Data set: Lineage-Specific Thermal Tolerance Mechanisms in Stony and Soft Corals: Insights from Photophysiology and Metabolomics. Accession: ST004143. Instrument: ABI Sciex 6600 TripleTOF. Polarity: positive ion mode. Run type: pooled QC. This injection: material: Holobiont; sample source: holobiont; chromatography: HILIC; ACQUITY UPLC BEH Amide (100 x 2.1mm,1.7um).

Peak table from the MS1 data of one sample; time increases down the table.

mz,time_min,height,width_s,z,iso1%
277.180,0.91,1.1e7,5,1,18
487.192,0.91,6.6e6,9,-,-
363.289,0.91,5.4e6,7,-,-
385.124,0.91,3.7e6,11,-,-
165.030,0.91,3.4e6,6,-,-
249.185,0.91,2.8e6,5,-,-
179.143,0.91,2.3e6,9,-,-
185.056,0.91,2.3e6,3,-,-
266.114,0.91,2.1e6,5,-,-
151.050,0.91,2.0e6,4,-,-
820.599,0.91,1.9e6,3,-,-
316.103,0.91,1.8e6,5,-,-
588.411,0.91,1.7e6,3,-,-
329.248,0.91,1.3e6,5,-,-
231.174,0.91,1.2e6,3,-,-
614.256,0.92,6.9e6,5,1,31
225.087,0.92,5.4e6,5,-,-
179.045,0.92,4.7e6,5,-,-
159.092,0.92,1.5e6,7,-,-
181.123,0.92,1.4e6,4,-,-
293.211,0.93,3.6e6,8,-,-
411.189,0.93,3.5e6,6,-,-
216.077,0.93,3.2e6,11,-,-
251.201,0.93,2.5e6,6,-,-
241.118,0.93,2.0e6,5,-,-
600.240,0.94,9.8e6,5,1,32
331.263,0.94,9.1e6,7,1,32
487.156,0.94,6.5e6,16,-,-
321.279,0.94,3.7e6,6,-,-
303.268,0.94,3.2e6,7,-,-
189.087,0.94,2.9e6,6,-,-
389.266,0.94,2.3e6,9,-,-
792.567,0.94,1.8e6,4,-,-
403.284,0.94,1.5e6,7,-,-
207.124,0.94,1.3e6,9,-,-
294.243,0.95,4.6e6,51,-,-
369.264,0.95,3.4e6,5,-,-
240.098,0.95,2.6e6,16,-,-
259.129,0.95,2.1e6,5,-,-
308.088,0.95,1.6e6,3,-,-
528.499,0.95,1.4e6,4,-,-
725.287,0.95,1.2e6,5,-,-
165.991,0.95,1.1e6,4,-,-
129.066,0.96,1.5e7,8,-,-
365.269,0.96,1.5e7,6,1,22
430.181,0.96,9.3e6,3,1,26
542.198,0.96,6.4e6,11,1,23
283.011,0.96,5.2e6,6,-,-
281.013,0.96,4.9e6,6,-,-
343.114,0.96,4.8e6,8,-,-
456.198,0.96,3.9e6,5,-,-
574.432,0.96,2.8e6,11,1,46
214.071,0.96,2.7e6,17,-,-
306.097,0.96,1.7e6,3,-,-
596.414,0.96,1.2e6,3,-,-
157.061,0.97,9.5e6,7,-,-
850.610,0.97,8.2e6,5,1,47
434.322,0.97,6.7e6,5,2,40
261.108,0.97,5.4e6,6,-,-
174.987,0.97,2.7e6,11,-,-
464.239,0.97,2.5e6,7,-,-
425.809,0.97,2.4e6,5,-,-
287.066,0.97,2.1e6,10,-,-
176.985,0.97,2.0e6,11,-,-
97.040,0.97,2.0e6,9,-,-
435.138,0.97,1.8e6,3,-,-
785.300,0.97,1.3e6,7,-,-
355.248,0.98,8.6e6,5,1,25
344.145,0.98,7.0e6,7,-,-
353.269,0.98,5.9e6,7,1,23
429.373,0.98,3.3e6,5,-,-
429.203,0.98,2.9e6,6,-,-
428.365,0.98,2.3e6,3,-,-
259.093,0.98,1.8e6,10,-,-
467.166,0.98,1.4e6,7,-,-
292.129,0.98,1.4e6,5,-,-
321.243,1.00,1.1e7,9,1,21
126.055,1.00,9.2e6,7,-,-
612.409,1.00,7.9e6,5,1,32
100.076,1.00,4.1e6,8,-,-
452.239,1.00,3.0e6,5,-,-
417.202,1.00,1.7e6,4,-,-
108.045,1.00,1.6e6,3,-,-
388.143,1.00,1.6e6,22,-,-
371.109,1.00,1.6e6,5,-,-
198.076,1.00,1.4e6,5,-,-
210.076,1.00,1.1e6,3,-,-
282.120,1.01,9.3e6,7,-,-
590.427,1.01,9.0e6,5,1,32
318.138,1.01,1.9e6,5,-,-
560.416,1.01,1.7e6,8,-,-
407.356,1.01,1.7e6,10,-,-
219.098,1.01,1.7e6,5,-,-
98.060,1.01,1.6e6,7,-,-
257.124,1.01,1.4e6,4,-,-
894.325,1.01,1.3e6,16,-,-
375.289,1.01,1.2e6,3,-,-
417.151,1.01,1.2e6,7,-,-
285.108,1.01,9.8e5,5,-,-
338.135,1.02,3.8e6,7,-,-
498.172,1.02,2.8e6,10,-,-
459.161,1.02,2.0e6,11,-,-
637.235,1.02,1.7e6,11,-,-
305.134,1.02,1.6e6,5,-,-
237.064,1.02,1.3e6,4,-,-
339.253,1.03,9.3e6,8,1,25
245.113,1.03,8.2e6,7,-,-
894.636,1.03,5.2e6,6,1,52
227.103,1.03,5.1e6,7,-,-
79.021,1.03,2.2e6,3,-,-
452.373,1.03,1.9e6,3,-,-
475.193,1.03,1.1e6,8,-,-
430.191,1.04,2.8e6,11,-,-
667.243,1.04,1.4e6,8,-,-
528.183,1.05,1.5e7,12,1,22
456.335,1.05,9.2e6,6,2,49
137.071,1.05,5.7e6,11,-,-
381.129,1.05,2.4e6,9,-,-
834.579,1.05,1.7e6,12,-,-
554.198,1.05,1.5e6,14,-,-
780.634,1.05,1.2e6,7,-,-
409.173,1.05,1.1e6,3,-,-
546.401,1.06,1.1e7,10,1,31
482.395,1.06,4.4e6,19,1,37
568.382,1.06,3.1e6,12,-,-
447.822,1.06,2.6e6,7,-,-
569.385,1.06,2.0e6,11,-,-
471.161,1.06,1.8e6,4,-,-
386.400,1.06,1.3e6,5,-,-
239.104,1.06,1.2e6,9,-,-
84.064,1.06,1.1e6,7,-,-
767.622,1.07,3.6e6,18,1,30
304.263,1.07,3.3e6,6,-,-
486.249,1.07,1.2e6,5,-,-
571.202,1.07,1.2e6,23,-,-
307.227,1.07,1.2e6,6,-,-
124.087,1.08,1.4e7,78,-,-
296.124,1.08,5.6e6,6,-,-
453.150,1.08,4.7e6,10,-,-
333.206,1.08,4.5e6,5,-,-
339.119,1.08,1.9e6,38,-,-
586.556,1.08,1.8e6,16,-,-
226.082,1.08,1.8e6,11,-,-
215.104,1.08,1.7e6,56,-,-
521.188,1.08,1.7e6,11,-,-
485.356,1.08,1.6e6,3,-,-
318.215,1.08,1.5e6,8,-,-
354.337,1.08,1.5e6,4,-,-
331.284,1.08,1.2e6,5,-,-
269.227,1.08,1.1e6,6,-,-
351.217,1.09,6.2e6,5,-,-
139.087,1.09,3.4e6,7,-,-
195.123,1.09,3.1e6,7,-,-
253.145,1.09,3.0e6,15,-,-
81.070,1.09,1.3e6,14,-,-
178.098,1.09,1.3e6,6,-,-
204.124,1.09,1.2e6,14,-,-
478.348,1.11,1.3e7,6,2,52
455.385,1.11,3.2e6,18,-,-
469.835,1.11,3.1e6,5,-,-
604.567,1.11,3.1e6,17,1,43
938.662,1.11,3.0e6,6,-,-
496.157,1.11,2.7e6,11,-,-
305.211,1.11,2.5e6,7,-,-
293.211,1.11,1.7e6,9,-,-
435.324,1.11,1.7e6,11,-,-
468.238,1.11,1.5e6,10,-,-
187.108,1.11,1.5e6,5,-,-
734.557,1.11,1.5e6,9,-,-
495.295,1.11,1.4e6,7,-,-
351.281,1.11,1.3e6,3,-,-
277.216,1.11,1.3e6,11,-,-
175.123,1.11,1.2e6,3,-,-
766.619,1.12,8.4e6,15,-,-
402.394,1.12,7.8e6,7,1,32
264.218,1.12,6.7e6,7,-,-
400.379,1.12,2.3e6,7,-,-
178.109,1.12,2.1e6,79,-,-
452.167,1.12,1.7e6,12,-,-
497.224,1.12,1.6e6,9,-,-
359.220,1.12,1.6e6,9,-,-
653.230,1.12,1.5e6,4,-,-
213.088,1.12,1.4e6,6,-,-
806.590,1.12,1.2e6,8,-,-
123.055,1.13,4.3e6,5,-,-
421.308,1.13,3.5e6,8,-,-
752.604,1.13,2.6e6,15,1,48
165.114,1.13,2.6e6,91,-,-
438.334,1.13,2.6e6,7,-,-
450.187,1.13,2.3e6,31,-,-
819.291,1.13,2.0e6,65,-,-
369.148,1.13,1.8e6,3,-,-
645.234,1.13,1.7e6,26,-,-
676.233,1.13,1.4e6,24,-,-
184.087,1.13,1.4e6,4,-,-
85.051,1.13,1.4e6,12,-,-
673.234,1.13,1.2e6,17,-,-
813.578,1.14,2.9e6,5,-,-
200.093,1.14,2.3e6,88,-,-
312.326,1.14,2.3e6,7,-,-
450.379,1.14,2.0e6,13,-,-
450.151,1.14,1.9e6,13,-,-
451.330,1.14,1.7e6,7,-,-
451.256,1.14,1.2e6,4,-,-
163.087,1.14,1.1e6,3,-,-
590.551,1.14,1.1e6,8,-,-
224.093,1.14,1.1e6,9,-,-
155.010,1.15,9.6e6,7,-,-
429.274,1.15,9.1e6,6,1,19
378.166,1.15,4.0e6,7,-,-
415.259,1.15,2.0e6,5,-,-
448.320,1.15,1.8e6,11,-,-
471.340,1.15,1.6e6,5,-,-
507.370,1.15,1.5e6,5,-,-
450.335,1.15,1.5e6,7,-,-
529.206,1.15,1.4e6,5,-,-
357.129,1.15,1.4e6,6,-,-
189.088,1.15,1.1e6,5,-,-
125.090,1.15,1.1e6,10,-,-
769.278,1.16,6.9e6,17,1,41
316.321,1.16,4.3e6,7,-,-
514.167,1.16,3.2e6,11,-,-
833.574,1.16,2.5e6,28,-,-
728.568,1.16,1.4e6,7,-,-
708.258,1.16,1.2e6,20,-,-
982.688,1.16,1.2e6,3,-,-
804.577,1.16,1.2e6,7,-,-
500.361,1.17,1.4e7,6,2,56
410.303,1.17,3.8e6,7,-,-
496.193,1.17,3.1e6,11,-,-
164.118,1.17,2.4e6,84,-,-
731.338,1.17,1.9e6,11,-,-
493.354,1.17,1.8e6,5,-,-
369.264,1.17,1.5e6,4,-,-
284.295,1.18,3.2e6,8,-,-
491.848,1.18,2.9e6,5,-,-
403.284,1.18,1.9e6,11,-,-
530.493,1.18,1.6e6,13,-,-
291.061,1.19,2.8e6,7,-,-
396.287,1.19,2.3e6,7,-,-
880.576,1.19,1.8e6,29,-,-
173.035,1.19,1.3e6,15,-,-
468.380,1.19,1.2e6,9,-,-
805.276,1.19,1.2e6,7,-,-
355.113,1.19,1.1e6,9,-,-
379.261,1.20,1.4e7,9,1,21
710.557,1.20,9.5e6,12,1,45
512.188,1.20,6.8e6,14,1,29
443.166,1.20,4.0e6,11,-,-
306.134,1.20,3.5e6,7,-,-
427.353,1.20,3.5e6,20,-,-
418.389,1.20,2.8e6,7,-,-
398.326,1.20,1.8e6,12,-,-
549.508,1.20,1.5e6,4,-,-
212.093,1.20,1.4e6,14,-,-
529.382,1.20,1.4e6,5,-,-
557.246,1.20,1.3e6,10,-,-
212.055,1.20,1.2e6,5,-,-
288.290,1.21,3.3e6,8,-,-
785.610,1.21,2.7e6,6,-,-
308.117,1.21,1.9e6,12,-,-
363.252,1.21,1.6e6,15,-,-
411.140,1.21,1.2e6,8,-,-
355.248,1.23,4.2e6,6,-,-
786.623,1.23,3.3e6,6,1,50
513.861,1.23,1.6e6,4,-,-
177.088,1.23,1.3e6,8,-,-
488.214,1.23,1.0e6,5,-,-
522.374,1.24,1.1e7,7,2,69
577.451,1.24,4.6e6,10,-,-
454.365,1.24,4.1e6,19,1,27
164.093,1.24,3.5e6,77,-,-
696.542,1.24,3.3e6,13,-,-
285.221,1.24,1.3e6,10,-,-
508.327,1.24,1.3e6,5,-,-
180.113,1.24,1.1e6,7,-,-
598.429,1.25,1.4e7,11,-,-
878.569,1.25,8.9e6,26,1,65
239.149,1.25,5.1e6,7,-,-
760.607,1.25,4.7e6,7,1,46
277.180,1.25,3.6e6,7,-,-
390.358,1.25,3.3e6,7,-,-
548.504,1.25,2.9e6,14,-,-
272.258,1.25,2.2e6,10,-,-
762.622,1.25,1.7e6,7,-,-
99.081,1.25,1.5e6,54,-,-
750.549,1.25,1.3e6,9,-,-
551.395,1.25,1.3e6,3,-,-
256.263,1.26,1.1e7,9,1,17
758.593,1.26,6.9e6,7,1,57
377.269,1.26,3.1e6,9,-,-
756.577,1.26,2.5e6,9,1,49
523.472,1.26,1.6e6,10,-,-
614.403,1.26,1.4e6,5,-,-
576.447,1.27,1.1e7,11,-,-
565.245,1.27,3.4e6,7,1,33
697.546,1.27,1.8e6,14,-,-
515.367,1.27,1.6e6,5,-,-
464.166,1.27,1.6e6,16,-,-
353.134,1.27,1.4e6,10,-,-
791.317,1.27,1.4e6,38,-,-
550.223,1.27,1.4e6,22,-,-
534.489,1.27,1.3e6,10,-,-
523.212,1.27,1.3e6,7,-,-
599.433,1.28,4.8e6,11,-,-
185.092,1.28,4.7e6,7,-,-
782.508,1.28,4.1e6,11,1,42
101.071,1.28,3.5e6,65,-,-
400.415,1.28,3.1e6,9,-,-
333.129,1.28,2.1e6,9,-,-
300.290,1.28,2.1e6,13,-,-
539.289,1.28,1.5e6,13,-,-
289.180,1.28,1.2e6,11,-,-
732.577,1.29,7.6e6,9,1,52
386.399,1.29,7.4e6,9,1,24
764.640,1.29,7.2e6,8,1,54
730.562,1.29,6.5e6,8,1,53
784.524,1.29,3.3e6,13,1,50
202.109,1.29,2.0e6,71,-,-
521.456,1.29,1.7e6,9,-,-
243.098,1.29,1.4e6,7,-,-
482.177,1.29,1.3e6,22,-,-
226.071,1.29,1.2e6,7,-,-
718.243,1.29,1.0e6,6,-,-
734.593,1.30,9.3e6,7,1,52
584.414,1.30,5.2e6,13,1,37
574.432,1.30,2.0e6,12,-,-
436.135,1.30,1.9e6,13,-,-
563.435,1.30,1.6e6,13,-,-
535.874,1.30,1.4e6,3,-,-
347.145,1.30,1.4e6,3,-,-
596.413,1.30,1.2e6,3,-,-
544.387,1.31,8.5e6,7,2,53
429.151,1.31,6.1e6,14,1,22
736.607,1.31,3.8e6,7,1,61
738.624,1.32,5.1e6,8,1,53
173.082,1.32,2.9e6,108,-,-
370.368,1.32,1.7e6,7,-,-
397.125,1.32,1.7e6,15,-,-
305.245,1.32,1.5e6,6,-,-
163.087,1.32,1.4e6,14,-,-
286.311,1.32,1.3e6,3,-,-
122.071,1.34,8.6e6,102,-,-
162.103,1.34,4.3e6,96,-,-
562.432,1.34,4.0e6,12,-,-
990.578,1.34,1.2e6,9,-,-
170.092,1.34,1.1e6,3,-,-
708.577,1.35,2.5e6,8,-,-
704.546,1.35,2.0e6,5,-,-
205.090,1.36,6.5e6,17,-,-
710.593,1.36,6.4e6,8,1,58
706.562,1.36,3.0e6,7,1,50
187.072,1.36,2.5e6,9,-,-
228.124,1.36,1.5e6,29,-,-
125.090,1.36,1.1e6,6,-,-
396.140,1.37,3.1e6,16,-,-
283.175,1.37,2.5e6,10,-,-
126.103,1.37,2.0e6,73,-,-
201.113,1.37,1.9e6,85,-,-
187.079,1.37,1.9e6,17,-,-
207.124,1.37,1.7e6,53,-,-
209.048,1.37,1.6e6,5,-,-
331.284,1.37,1.3e6,8,-,-
189.113,1.38,3.0e6,71,-,-
150.103,1.38,2.9e6,88,-,-
976.591,1.38,2.1e6,36,-,-
586.371,1.38,2.0e6,13,-,-
547.403,1.38,1.9e6,9,-,-
300.203,1.38,1.6e6,9,-,-
291.195,1.38,1.5e6,15,-,-
175.123,1.38,1.4e6,37,-,-
203.129,1.38,1.4e6,50,-,-
81.045,1.38,1.4e6,9,-,-
213.164,1.38,1.3e6,9,-,-
96.081,1.39,2.8e6,54,-,-
979.538,1.39,2.3e6,36,-,-
977.524,1.39,1.8e6,37,1,62
682.562,1.39,1.6e6,6,-,-
191.154,1.39,1.2e6,18,-,-
317.211,1.40,6.9e6,9,1,26
335.222,1.40,6.7e6,11,1,23
684.577,1.40,6.6e6,8,1,42
954.561,1.40,1.7e6,13,-,-
162.998,1.40,1.3e6,18,-,-
178.098,1.40,1.3e6,22,-,-
567.404,1.40,1.2e6,5,-,-
334.246,1.40,1.1e6,5,-,-
136.062,1.40,1.1e6,14,-,-
751.304,1.40,1.0e6,15,-,-
180.113,1.40,1.0e6,14,-,-
229.120,1.40,9.9e5,7,-,-
972.568,1.41,7.7e6,33,1,67
566.400,1.41,5.3e6,9,2,60
316.321,1.41,2.0e6,3,-,-
321.156,1.41,1.1e6,6,-,-
974.582,1.42,9.1e6,32,-,-
554.493,1.42,5.1e6,7,1,46
177.114,1.42,3.2e6,91,-,-
190.109,1.42,2.2e6,83,-,-
415.135,1.42,1.9e6,16,-,-
